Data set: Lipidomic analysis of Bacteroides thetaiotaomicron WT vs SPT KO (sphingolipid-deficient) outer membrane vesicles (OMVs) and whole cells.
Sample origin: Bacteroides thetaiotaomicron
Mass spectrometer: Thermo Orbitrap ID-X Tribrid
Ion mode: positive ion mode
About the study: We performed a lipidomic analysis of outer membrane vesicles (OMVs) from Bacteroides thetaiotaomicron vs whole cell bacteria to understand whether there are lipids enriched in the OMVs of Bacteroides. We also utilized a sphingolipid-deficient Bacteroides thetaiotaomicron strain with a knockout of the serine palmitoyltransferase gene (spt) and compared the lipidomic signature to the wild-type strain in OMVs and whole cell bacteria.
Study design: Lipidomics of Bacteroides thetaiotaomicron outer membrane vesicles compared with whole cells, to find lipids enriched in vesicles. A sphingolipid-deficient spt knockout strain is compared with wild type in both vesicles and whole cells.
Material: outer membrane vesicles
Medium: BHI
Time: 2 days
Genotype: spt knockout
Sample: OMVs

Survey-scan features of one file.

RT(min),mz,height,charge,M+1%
13.55,412.899,8.0e4,-,-
13.55,685.804,7.4e4,-,-
13.55,770.774,7.1e4,-,-
13.55,804.769,5.0e4,-,-
13.55,617.816,1.1e5,-,-
13.55,696.782,9.4e4,-,-
13.55,876.741,9.1e4,-,-
13.55,706.773,8.9e4,-,-
13.55,713.780,7.4e4,-,-
13.55,757.757,6.6e4,-,-
13.55,776.794,6.3e4,-,-
13.55,820.747,5.8e4,-,-
13.55,509.885,5.4e4,-,-
13.55,587.818,5.2e4,-,-
13.55,381.898,5.2e4,-,-
13.55,676.789,5.2e4,-,-
13.56,816.752,2.0e5,-,-
13.56,604.817,1.1e5,-,-
13.56,774.761,1.0e5,-,-
13.56,518.843,9.1e4,-,-
13.56,250.178,9.0e4,-,-
13.56,651.810,8.1e4,-,-
13.56,478.826,8.1e4,-,-
13.56,345.879,8.1e4,-,-
13.56,373.910,8.0e4,-,-
13.56,1003.691,7.1e4,-,-
13.56,864.708,7.0e4,-,-
13.56,1006.699,6.9e4,-,-
13.56,579.844,5.6e4,-,-
13.56,388.902,5.6e4,-,-
13.56,669.795,5.4e4,-,-
13.56,598.884,5.1e4,-,-
13.57,740.767,3.1e5,-,-
13.57,748.764,1.7e5,-,-
13.57,576.815,1.5e5,-,-
13.57,229.937,1.3e5,-,-
13.57,492.843,1.1e5,-,-
13.57,912.712,1.0e5,-,-
13.57,441.898,9.6e4,-,-
13.57,600.818,9.2e4,-,-
13.57,878.722,8.6e4,-,-
13.57,625.812,7.4e4,-,-
13.57,555.846,6.6e4,-,-
13.57,582.832,6.6e4,-,-
13.57,764.768,5.6e4,-,-
13.57,220.935,5.2e4,-,-
13.57,676.771,5.2e4,-,-
13.57,583.823,1.2e5,-,-
13.57,774.815,6.0e4,-,-
13.58,359.895,1.4e5,-,-
13.58,776.737,1.1e5,-,-
13.58,526.431,9.1e4,-,-
13.58,563.815,8.7e4,-,-
13.58,722.766,8.6e4,-,-
13.58,682.794,8.2e4,-,-
13.58,687.798,7.0e4,-,-
13.58,619.811,6.7e4,-,-
13.58,625.827,6.0e4,-,-
13.58,354.885,5.8e4,-,-
13.58,771.753,5.5e4,-,-
13.58,588.319,5.3e4,-,-
13.58,677.786,5.0e4,-,-
13.58,768.769,4.9e4,-,-
13.59,318.876,3.0e5,-,-
13.59,536.854,1.6e5,-,-
13.59,584.868,1.4e5,-,-
13.59,730.775,1.2e5,-,-
13.59,552.837,1.1e5,-,-
13.59,503.868,8.7e4,-,-
13.59,487.858,8.3e4,-,-
13.59,558.810,7.0e4,-,-
13.59,350.902,6.9e4,-,-
13.59,424.363,6.7e4,-,-
13.59,980.700,6.3e4,-,-
13.59,680.827,5.6e4,-,-
13.59,863.741,5.4e4,-,-
13.59,232.928,2.6e5,-,-
13.59,734.749,1.5e5,-,-
13.59,760.799,1.2e5,-,-
13.59,290.926,9.3e4,-,-
13.59,761.761,8.8e4,-,-
13.59,648.801,8.2e4,-,-
13.59,549.829,8.2e4,-,-
13.59,310.238,7.4e4,-,-
13.59,1027.692,5.8e4,-,-
13.59,733.784,5.5e4,-,-
13.59,534.859,5.5e4,-,-
13.59,568.870,4.8e4,-,-
13.60,302.938,3.3e5,-,-
13.60,362.886,2.3e5,-,-
13.60,728.783,1.5e5,-,-
13.60,545.830,1.5e5,-,-
13.60,438.379,1.3e5,-,-
13.60,330.896,1.2e5,-,-
13.60,413.866,1.0e5,-,-
13.60,606.824,8.6e4,-,-
13.60,1000.682,7.9e4,-,-
13.60,607.825,7.6e4,-,-
13.60,236.072,7.3e4,-,-
13.60,521.852,7.3e4,-,-
